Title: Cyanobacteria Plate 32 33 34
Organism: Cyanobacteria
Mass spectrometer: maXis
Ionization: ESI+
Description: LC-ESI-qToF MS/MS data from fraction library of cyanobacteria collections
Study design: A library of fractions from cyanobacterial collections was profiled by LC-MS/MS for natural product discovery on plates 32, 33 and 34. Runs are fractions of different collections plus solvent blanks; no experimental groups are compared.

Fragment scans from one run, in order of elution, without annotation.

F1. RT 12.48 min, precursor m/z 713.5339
{"productMz": [694.5892,713.5340], "i": [4,100]}

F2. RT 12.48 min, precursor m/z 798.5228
{"productMz": [221.1112,233.1911,309.2776,310.2829,403.2475,600.3975,601.3639,796.6313,798.5241], "i": [6,8,95,22,10,7,8,23,100]}

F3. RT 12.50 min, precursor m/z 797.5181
{"productMz": [147.0800,221.1200,222.1278,277.2202,309.2794,310.2846,310.3276,417.2600,418.2653,602.3749,797.5183], "i": [2,2,2,2,21,7,2,4,2,4,100]}

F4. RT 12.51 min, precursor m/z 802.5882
{"productMz": [403.2390,798.5219,799.5255,799.6437,800.5259,802.5873], "i": [6,48,53,8,21,100]}
